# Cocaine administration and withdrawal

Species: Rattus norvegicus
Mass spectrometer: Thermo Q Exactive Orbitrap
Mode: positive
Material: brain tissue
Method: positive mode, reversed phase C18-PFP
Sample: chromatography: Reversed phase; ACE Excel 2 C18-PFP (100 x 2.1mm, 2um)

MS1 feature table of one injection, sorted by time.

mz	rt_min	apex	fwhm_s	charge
852.2	4.22	5.4e4	1	1
826.3	4.22	5.3e4	2	-
876.2	4.22	4.7e4	4	-
224.2	4.22	4.4e4	3	-
834.7	4.22	4.0e4	8	-
855.4	4.22	3.9e4	1	-
914.7	4.22	3.7e4	3	-
924.0	4.22	3.6e4	4	-
479.2	4.23	1.3e5	2	1
709.7	4.23	7.1e4	2	-
462.0	4.23	6.9e4	1	-
885.9	4.23	6.4e4	5	-
951.1	4.23	5.5e4	4	-
473.4	4.23	5.4e4	2	-
790.1	4.23	4.6e4	2	-
837.8	4.23	4.5e4	8	-
890.2	4.23	4.4e4	4	-
960.2	4.23	3.7e4	4	-
860.9	4.23	3.7e4	4	-
712.2	4.23	3.7e4	2	-
867.1	4.23	3.5e4	4	1
467.5	4.23	3.5e4	4	-
937.4	4.23	9.0e4	4	1
864.5	4.23	6.7e4	4	-
869.4	4.23	5.9e4	4	-
950.0	4.23	5.0e4	4	-
954.8	4.23	4.5e4	4	-
882.8	4.23	4.2e4	3	1
893.9	4.23	3.9e4	2	-
835.8	4.23	3.7e4	3	-
967.5	4.23	3.4e4	3	-
858.6	4.23	3.3e4	8	-
869.9	4.24	1.4e5	3	1
937.8	4.24	1.2e5	3	-
939.6	4.24	9.6e4	3	1
934.2	4.24	9.4e4	4	1
286.2	4.24	8.3e4	3	-
940.1	4.24	8.2e4	3	1
865.5	4.24	7.7e4	3	-
954.2	4.24	7.5e4	2	-
953.4	4.24	7.1e4	4	-
936.6	4.24	6.8e4	3	-
287.3	4.24	4.9e4	2	-
886.4	4.24	4.8e4	2	-
971.8	4.24	4.3e4	4	-
960.8	4.24	3.8e4	12	-
493.8	4.25	1.5e5	2	-
931.8	4.25	7.8e4	3	-
731.5	4.25	6.7e4	3	-
961.8	4.25	5.2e4	5	1
732.5	4.25	5.2e4	2	-
488.1	4.25	4.6e4	3	-
945.2	4.25	4.2e4	2	1
947.5	4.25	4.2e4	3	-
294.3	4.25	3.9e4	3	-
482.4	4.25	3.6e4	2	1
488.9	4.25	3.5e4	3	-
724.6	4.25	3.5e4	4	-
951.6	4.26	5.4e4	6	-
846.2	4.26	4.9e4	4	-
476.7	4.26	3.4e4	3	-
510.2	4.28	6.6e4	2	-
491.5	4.28	6.2e4	2	1
502.7	4.28	6.2e4	2	1
497.0	4.28	5.8e4	2	-
754.0	4.28	4.6e4	3	1
504.3	4.28	3.4e4	2	-
753.5	4.28	3.4e4	3	-
914.0	4.28	9.4e4	3	-
983.1	4.28	5.4e4	3	-
764.6	4.28	3.5e4	2	-
776.3	4.29	4.3e4	2	-
390.4	4.29	3.5e4	2	-
977.3	4.30	1.4e5	3	1
916.5	4.30	9.6e4	3	-
524.8	4.30	7.0e4	2	-
891.1	4.30	6.2e4	2	-
511.8	4.30	6.2e4	1	1
517.5	4.30	5.8e4	2	-
994.9	4.30	5.0e4	3	-
982.4	4.30	4.6e4	3	-
518.4	4.30	4.5e4	3	-
506.4	4.30	4.5e4	3	-
913.6	4.30	4.3e4	5	-
982.0	4.30	4.1e4	3	-
775.3	4.30	4.0e4	2	-
993.5	4.30	3.7e4	4	-
971.0	4.30	3.5e4	2	-
368.3	4.30	3.3e4	9	-
986.9	4.31	4.8e4	4	-
984.1	4.31	4.8e4	3	-
986.3	4.31	4.2e4	5	-
907.1	4.31	3.3e4	5	-
972.5	4.31	1.3e5	3	-
797.5	4.31	5.7e4	2	1
95.4	4.31	5.5e4	6	-
987.4	4.31	5.0e4	4	1
967.9	4.31	4.5e4	3	1
980.5	4.31	4.4e4	3	-
989.1	4.31	3.3e4	3	1
